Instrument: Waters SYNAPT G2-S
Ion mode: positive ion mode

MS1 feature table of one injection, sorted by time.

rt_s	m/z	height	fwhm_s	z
1027	516.236	4.5e2	3	-
1030	516.533	8.5e2	21	-
1030	460.469	6.1e2	7	-
1030	202.177	5.3e2	31	-
1030	1059.286	6.0e2	8	-
1031	163.039	5.3e2	5	-
1033	324.148	4.1e2	12	-
1035	280.113	4.1e2	25	-
1037	1133.296	6.1e2	8	-
1037	346.305	5.4e2	14	-
1037	282.045	4.4e2	10	-
1037	503.102	4.2e2	3	-
1038	613.167	7.2e2	3	-
1038	837.224	6.0e2	12	-
1038	183.193	4.1e2	6	-
1040	324.144	5.0e2	10	-
1040	911.242	6.9e2	7	-
1041	149.024	8.2e2	18	-
1041	985.256	7.1e2	16	-
1043	327.377	4.1e2	9	-
1047	343.287	4.7e2	5	-
1049	504.096	4.1e2	7	-
1050	324.149	4.7e2	15	-
1053	985.271	4.6e2	13	-
1053	356.068	4.1e2	3	-
1054	614.168	4.5e2	27	-
1054	837.219	6.2e2	27	-
1056	910.256	5.8e2	11	1
1056	226.103	4.4e2	7	-
1056	280.116	4.4e2	12	-
1056	332.927	4.1e2	5	-
1059	258.274	7.2e2	13	-
1060	1131.279	5.1e2	9	-
1062	763.206	5.4e2	23	-
1063	1059.281	7.9e2	18	-
1063	282.046	5.1e2	6	-
1065	1131.315	5.5e2	14	-
1065	763.197	4.3e2	5	1
1065	163.040	4.2e2	20	-
1066	570.587	7.3e2	21	-
1066	516.232	5.3e2	23	-
1066	332.903	4.6e2	5	-
1066	346.307	4.5e2	5	-
1066	324.147	6.1e2	6	-
1066	346.343	5.0e2	8	-
1069	154.084	5.6e2	4	-
1069	1059.274	6.3e2	27	-
1069	710.194	6.0e2	35	-
1070	1132.303	6.5e2	6	-
1070	460.471	5.5e2	7	-
1070	356.063	4.8e2	13	-
1070	422.465	4.4e2	4	-
1070	335.338	4.3e2	11	-
1070	280.092	7.5e2	4	-
1070	202.177	6.2e2	16	-
1070	837.226	5.7e2	11	-
1070	402.402	6.0e2	20	1
1070	376.351	5.9e2	12	-
1070	874.251	4.4e2	7	-
1073	335.334	5.3e2	13	-
1073	530.521	4.5e2	7	-
1075	429.081	8.0e2	48	-
1078	282.046	4.6e2	11	-
1078	985.251	7.4e2	14	-
1078	1133.285	5.5e2	15	1
1080	182.079	7.5e2	2	-
1080	1058.291	7.4e2	3	-
1080	763.210	7.0e2	3	-
1080	1133.297	4.5e2	16	1
1080	688.194	7.0e2	12	-
1082	346.304	5.6e2	20	-
1083	488.501	5.5e2	9	-
1083	551.622	8.4e2	43	-
1083	570.593	6.9e2	9	-
1083	985.263	5.4e2	20	-
1083	516.238	5.3e2	8	-
1083	91.053	4.1e2	8	-
1088	984.274	4.6e2	7	-
1089	324.146	5.4e2	26	-
1089	215.253	5.3e2	24	-
1089	539.155	4.6e2	17	1
1090	911.247	6.0e2	10	-
1093	415.029	6.2e2	16	-
1093	356.064	5.8e2	14	-
1093	985.254	5.4e2	21	-
1093	268.258	4.5e2	11	-
1093	1133.291	4.4e2	10	-
1094	307.124	5.6e2	10	-
1096	911.238	6.9e2	6	-
1096	503.093	5.4e2	7	-
1100	516.238	4.4e2	11	-
1102	202.176	4.5e2	7	-
1102	332.959	4.5e2	5	-
1103	614.178	6.5e2	6	-
1103	911.238	6.4e2	19	-
1103	402.407	4.4e2	4	-
1103	617.040	4.1e2	3	-
1106	154.084	5.6e2	17	-
1107	538.150	8.3e2	14	-
1107	1059.275	6.7e2	22	1
1107	614.171	5.5e2	27	-
1107	763.211	4.2e2	4	-
1114	332.993	4.2e2	8	-
1116	544.899	5.6e2	16	-
1116	341.012	6.1e2	8	-
1117	356.064	5.3e2	40	-
1117	368.418	4.4e2	7	-
1118	429.081	6.7e2	37	-
1118	519.129	4.7e2	20	-
1119	516.233	5.8e2	12	-
1120	874.257	4.4e2	16	-
1120	333.020	4.1e2	8	-
1120	985.257	7.4e2	13	1
1120	614.169	6.5e2	11	-
1120	984.269	6.2e2	3	-
1120	503.099	5.9e2	20	-
1120	763.206	6.0e2	16	-
1120	542.556	5.4e2	15	-
1120	689.187	4.5e2	22	-
1124	911.246	4.4e2	13	1
1124	357.061	4.4e2	14	-
1126	332.925	4.5e2	7	-
1130	763.210	5.8e2	7	-
1132	341.012	5.8e2	14	-
1133	376.351	4.5e2	13	-
1134	984.246	7.5e2	3	-
1134	710.194	5.7e2	27	-
1134	488.500	5.6e2	23	-
1134	402.404	5.3e2	8	-
1134	875.246	4.1e2	4	-
1134	268.259	4.3e2	9	-
1134	333.041	4.3e2	1	-
1134	947.265	5.5e2	5	-
1134	208.094	5.2e2	4	-
1138	333.048	4.7e2	7	-
1138	182.080	4.1e2	7	-
1141	985.252	6.4e2	8	-
1141	327.376	5.0e2	9	-
1141	124.085	4.9e2	13	-
1142	948.277	4.7e2	9	-
1143	1133.293	4.9e2	37	-
1144	348.316	7.7e2	7	-
1147	332.986	4.4e2	7	-
1147	422.464	4.2e2	19	-
1147	332.905	4.1e2	16	-
1148	253.113	4.3e2	12	-
1149	460.471	8.3e2	5	-
1149	873.250	8.1e2	13	-
1149	947.271	7.1e2	5	-
1149	1021.280	5.3e2	5	-
1154	689.188	4.2e2	27	-
1155	1058.281	6.7e2	5	-
1155	395.188	4.4e2	4	-
1158	154.084	4.3e2	10	-
1158	539.154	5.6e2	18	-
1158	542.562	5.1e2	2	-
1159	332.299	4.2e2	12	-
1159	1059.287	4.8e2	9	-
1165	332.966	4.5e2	16	-
1167	614.173	6.6e2	25	-
1167	1131.281	5.4e2	3	-
1167	285.324	5.2e2	4	-
1167	332.922	4.3e2	7	-
1168	911.246	5.1e2	6	-
1168	332.940	4.2e2	11	-
1169	332.997	4.4e2	4	-
1169	253.113	6.1e2	2	-
1169	341.012	4.6e2	10	-
1169	1058.286	6.4e2	3	-
1169	544.899	4.5e2	7	-
1171	516.233	6.6e2	16	-
1171	335.336	8.1e2	33	-
1172	269.095	4.5e2	11	-
1172	332.294	4.3e2	9	-
1172	911.240	4.5e2	8	-
1172	332.914	4.3e2	17	-
1172	516.237	5.5e2	8	-
1172	488.501	5.0e2	14	-
1172	332.895	4.3e2	7	-
1174	614.170	6.6e2	14	-
1176	343.290	4.6e2	21	-
1178	753.228	4.8e2	10	-
1178	170.126	4.6e2	25	-
1178	983.270	7.9e2	10	1
1178	111.090	7.0e2	13	-
1178	332.594	4.2e2	1	-
1179	910.239	7.8e2	18	-
1179	327.376	6.2e2	17	-
1180	1057.297	4.7e2	8	-
1182	873.253	6.9e2	5	-
1182	202.177	4.6e2	4	-
1182	269.095	4.5e2	17	-
1182	335.338	7.4e2	7	-
1182	280.093	5.4e2	4	-
1182	343.289	5.3e2	1	-
1182	170.127	4.7e2	9	-
1182	836.227	7.3e2	19	-
1183	910.234	5.5e2	2	-
1184	333.058	4.5e2	3	-
1185	947.275	5.4e2	10	-
1185	949.269	5.4e2	9	-
1185	415.028	4.4e2	8	-
1185	519.130	4.1e2	20	-
1185	570.588	8.5e2	21	-
1185	542.558	5.7e2	12	-
1185	333.041	4.5e2	7	-
1186	1129.285	7.3e2	12	-
1189	1058.286	4.6e2	4	-
1189	762.199	6.4e2	5	-
1189	270.311	4.4e2	6	-
1191	1131.281	5.1e2	3	-
1192	873.256	5.5e2	3	-
1192	280.092	5.0e2	10	-
1194	332.967	5.2e2	5	-
1194	332.297	4.9e2	6	2
1194	269.299	4.2e2	23	-
1195	873.243	6.3e2	3	-
1195	332.959	4.7e2	4	-
1195	215.253	5.9e2	4	-
1195	332.450	5.0e2	2	-
1196	835.214	5.8e2	4	-
1196	333.011	4.7e2	4	-
1198	551.622	7.6e2	7	-
1198	335.340	4.5e2	10	-
1198	402.406	4.5e2	3	-
1198	332.291	4.1e2	4	-
1199	516.238	5.4e2	2	-
1199	376.350	4.7e2	11	-
1199	268.259	4.7e2	2	-
1199	721.495	4.9e2	2	-
1199	530.520	4.8e2	8	-
1199	415.030	4.6e2	10	-
1199	614.176	4.5e2	6	-
1200	688.177	4.4e2	4	-
1205	269.095	4.5e2	10	-
1205	873.250	6.1e2	21	-
1205	874.253	5.9e2	6	1
1205	984.265	4.7e2	4	-
1205	182.079	4.4e2	3	-
1206	332.987	4.5e2	10	-
1209	1058.280	7.7e2	1	-
1209	402.402	7.1e2	24	-
1209	128.116	6.9e2	26	-
1209	332.961	4.3e2	5	-
1209	349.324	4.3e2	19	-
1209	516.228	8.0e2	1	-
1209	763.204	5.7e2	13	-
1209	341.011	4.3e2	12	-
1209	149.023	5.0e2	10	-
1210	346.304	6.8e2	14	-
1210	253.114	4.6e2	6	-
1212	1058.280	7.2e2	8	-
1212	440.207	4.2e2	3	-
1212	324.147	4.2e2	13	-
1212	911.241	4.8e2	6	-
1212	837.222	4.4e2	13	-
1213	947.268	6.4e2	5	1
1213	226.104	4.2e2	14	-
1213	111.090	6.5e2	9	-
1213	943.291	4.5e2	5	-
1218	1131.305	6.6e2	11	-
1219	984.271	6.6e2	10	-
1219	96.920	4.7e2	9	-
1223	124.086	4.6e2	3	-
1223	327.376	6.2e2	18	-
1223	243.284	5.2e2	1	-
1225	149.024	6.1e2	3	-
1225	762.195	6.8e2	6	-
1225	503.100	5.9e2	11	-
1225	402.405	5.2e2	3	-
1225	539.156	4.6e2	40	-
1226	429.080	5.8e2	14	-
1226	488.500	5.5e2	14	-
1226	342.702	4.9e2	8	-
1226	985.263	4.4e2	6	-
1226	422.466	4.3e2	6	-
1226	517.237	4.2e2	12	-
1226	515.225	4.7e2	17	-
1226	753.227	4.2e2	7	-
1226	873.245	4.7e2	5	-
1230	460.474	7.9e2	1	-
1230	762.214	6.5e2	8	1
1230	985.251	5.7e2	8	-
1230	269.095	5.3e2	24	-
1230	346.341	5.1e2	16	-
1230	356.064	4.5e2	23	-
1230	368.419	4.2e2	10	-
1231	570.590	6.9e2	3	1
1231	516.238	5.5e2	7	-
1231	710.193	5.2e2	35	1
1231	873.254	4.5e2	7	-
1232	97.990	4.3e2	22	-
1233	836.229	7.8e2	10	-
1233	516.231	7.7e2	6	-
1233	874.249	6.0e2	5	-
1233	332.951	4.7e2	3	-
1236	542.555	6.4e2	20	-
1236	1059.275	5.3e2	6	-
1236	333.042	7.4e2	3	-
1236	346.341	4.7e2	3	-
1236	332.932	4.3e2	8	-
1239	710.196	6.5e2	7	-
1239	429.082	8.2e2	13	1
1239	488.502	5.6e2	13	-
1239	182.079	5.1e2	7	-
1240	333.062	4.9e2	5	-
1240	332.296	4.8e2	7	-
1242	948.271	6.6e2	9	-
1242	1023.285	5.8e2	5	1
1242	950.268	5.0e2	5	-
1242	333.038	4.5e2	8	-
1242	1022.284	4.3e2	7	-
1244	911.238	4.6e2	7	-
1246	614.177	4.6e2	12	-
1246	516.237	5.0e2	5	-
1249	836.227	6.7e2	10	-
1249	269.095	6.2e2	22	-
1249	947.269	5.6e2	13	-
1249	376.348	4.8e2	2	-
1251	1132.294	6.6e2	31	-
1251	571.589	5.4e2	3	-
1252	280.094	4.6e2	11	-
1252	542.557	6.3e2	11	1
1255	874.252	7.6e2	9	1
1255	1058.285	7.0e2	7	-
1255	949.266	6.0e2	8	1
1255	873.257	5.2e2	7	-
1255	376.351	5.2e2	20	-
1255	948.264	4.6e2	10	-
1259	332.621	5.1e2	8	-
1261	570.587	8.0e2	16	-
1261	710.193	6.1e2	21	-
1262	571.595	5.2e2	4	-
1264	332.971	4.7e2	3	-
1265	1058.287	5.1e2	6	-
1265	269.097	4.7e2	6	-
1265	488.498	4.6e2	12	-
1265	332.997	4.5e2	8	-
1265	98.918	4.4e2	4	-
1265	163.040	4.1e2	10	-
1268	873.247	7.9e2	8	-
1268	948.274	7.9e2	6	-
1268	1021.290	7.0e2	7	-
1268	949.264	6.3e2	6	1
1268	614.172	6.0e2	10	-
1268	208.872	4.3e2	7	-
1272	341.012	5.9e2	3	-
1272	753.224	5.5e2	4	-
1272	1128.304	8.2e2	7	-
1272	269.095	7.9e2	10	-
1272	1132.301	6.9e2	15	1
1272	947.271	5.3e2	20	-
1272	340.704	4.7e2	6	-
1272	332.927	4.1e2	5	-
1274	503.098	6.5e2	3	-
1274	570.582	5.7e2	7	-
1274	689.187	4.1e2	13	-
1275	613.167	7.8e2	6	-
1277	374.334	4.2e2	5	-
1278	333.004	4.3e2	4	-
1278	348.314	4.2e2	6	-
1278	836.229	8.4e2	3	-
1278	80.947	6.8e2	11	-
1278	516.236	6.7e2	10	-
1278	215.253	4.7e2	14	-
1278	366.402	4.4e2	10	-
1278	332.948	4.3e2	6	-
1278	332.299	4.2e2	14	-
1278	281.044	6.0e2	8	-
1278	332.958	4.2e2	6	-
1280	149.024	6.4e2	5	-
1281	710.198	5.9e2	5	-
1281	210.869	5.4e2	10	-
1281	985.257	5.0e2	11	-
1281	950.268	4.3e2	10	-
1283	1058.284	6.4e2	8	-
1283	688.196	5.0e2	16	-
1285	517.237	4.2e2	9	-
1286	910.250	6.2e2	12	-
1287	538.162	4.9e2	8	-
1288	332.940	4.8e2	12	-
1288	516.232	6.5e2	5	-
1288	542.558	5.0e2	13	-
1290	280.091	6.9e2	7	-
1290	332.952	4.2e2	4	-
1290	356.064	4.3e2	44	-
1290	124.085	4.2e2	3	-
1290	183.190	4.1e2	10	-
1291	332.897	4.8e2	3	-
1291	710.193	5.4e2	20	-
1291	763.212	4.8e2	11	-
1291	688.184	6.1e2	2	1
1291	874.256	5.4e2	10	-
1292	128.116	4.7e2	5	-
1293	158.010	6.3e2	6	-
1293	1059.273	4.2e2	11	-
1296	515.231	4.9e2	5	-
1298	488.501	6.2e2	19	-
1298	516.538	5.4e2	7	-
1300	269.095	5.4e2	9	-
